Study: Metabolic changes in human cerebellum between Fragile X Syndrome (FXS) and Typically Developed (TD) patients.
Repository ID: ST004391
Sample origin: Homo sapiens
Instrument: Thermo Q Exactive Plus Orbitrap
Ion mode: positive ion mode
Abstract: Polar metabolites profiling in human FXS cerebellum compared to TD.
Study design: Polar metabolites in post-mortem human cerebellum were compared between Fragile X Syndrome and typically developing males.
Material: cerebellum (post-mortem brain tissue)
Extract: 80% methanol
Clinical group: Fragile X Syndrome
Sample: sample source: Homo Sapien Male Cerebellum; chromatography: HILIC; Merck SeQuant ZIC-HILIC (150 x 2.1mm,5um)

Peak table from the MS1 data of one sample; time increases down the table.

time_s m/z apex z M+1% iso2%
522 212.087 7.6e4 - - -
522 263.074 7.5e4 - - -
522 207.998 7.2e4 - - -
522 205.118 5.3e4 - - -
522 191.970 5.2e4 - - -
522 124.087 4.9e4 - - -
522 213.952 4.8e4 - - -
522 104.081 4.2e4 - - -
522 88.073 3.9e4 - - -
522 209.069 3.3e4 - - -
523 381.079 1.9e5 - - -
523 76.040 1.9e5 - - -
523 333.169 1.8e5 - - -
523 346.047 1.5e5 - - -
523 364.121 1.5e5 - - -
523 252.049 1.3e5 - - -
523 260.027 1.3e5 - - -
523 309.023 1.3e5 - - -
523 212.085 1.0e5 - - -
523 216.008 8.5e4 - - -
523 279.012 7.5e4 - - -
523 261.108 6.8e4 - - -
523 215.094 5.3e4 - - -
523 276.001 4.9e4 - - -
523 170.022 4.9e4 - - -
523 394.997 4.6e4 - - -
523 97.040 3.6e4 - - -
523 266.013 3.6e4 - - -
523 255.155 2.9e4 - - -
523 186.185 2.8e4 - - -
523 265.104 2.6e4 - - -
525 373.015 1.8e5 - - -
525 170.042 1.2e5 - - -
525 212.106 8.8e4 - - -
525 441.018 8.5e4 - - -
525 375.010 7.9e4 - - -
525 134.081 6.8e4 - - -
525 244.165 6.3e4 - - -
525 186.016 6.3e4 - - -
525 148.040 6.1e4 - - -
525 317.083 6.0e4 - - -
525 173.021 4.5e4 - - -
525 150.076 4.3e4 - - -
525 610.183 3.0e4 - - -
526 214.012 2.3e5 - - -
526 431.119 2.0e5 - - -
526 427.151 1.7e5 - - -
526 419.036 1.7e5 - - -
526 89.108 1.5e5 - - -
526 453.101 1.2e5 - - -
526 195.003 1.1e5 - - -
526 449.133 9.2e4 - - -
526 342.139 7.9e4 - - -
526 212.104 7.5e4 - - -
526 329.148 6.5e4 - - -
526 252.107 5.5e4 - - -
526 239.970 5.0e4 - - -
526 288.029 4.1e4 - - -
526 201.007 4.1e4 - - -
526 124.112 4.0e4 - - -
526 189.098 4.0e4 - - -
526 388.989 3.7e4 - - -
526 126.091 3.6e4 - - -
526 117.139 3.6e4 - - -
526 575.208 3.6e4 - - -
526 374.012 3.2e4 - - -
526 475.082 3.2e4 - - -
527 247.002 1.7e5 - - -
527 251.054 1.5e5 - - -
527 201.017 1.5e5 - - -
527 85.029 1.2e5 - - -
527 98.985 1.1e5 - - -
527 130.055 9.8e4 - - -
527 130.045 8.8e4 - - -
527 246.004 8.6e4 - - -
527 286.033 8.5e4 - - -
527 352.030 7.1e4 - - -
527 566.089 6.6e4 - - -
527 392.287 4.7e4 - - -
527 319.959 4.6e4 - - -
527 266.988 4.5e4 - - -
527 461.138 4.5e4 - - -
527 150.091 3.2e4 - - -
529 399.129 2.3e5 - - -
529 353.028 2.0e5 1 23 -
529 131.034 1.5e5 - - -
529 421.031 6.1e4 - - -
529 445.164 5.7e4 - - -
529 203.012 5.6e4 - - -
529 321.954 5.5e4 - - -
529 236.073 5.0e4 - - -
529 147.055 4.0e4 - - -
530 399.144 2.3e5 1 20 -
530 421.111 1.4e5 - - -
530 387.046 1.2e5 - - -
530 116.071 1.1e5 - - -
530 115.087 7.9e4 - - -
530 131.047 6.2e4 - - -
530 417.143 5.9e4 - - -
530 272.171 5.6e4 - - -
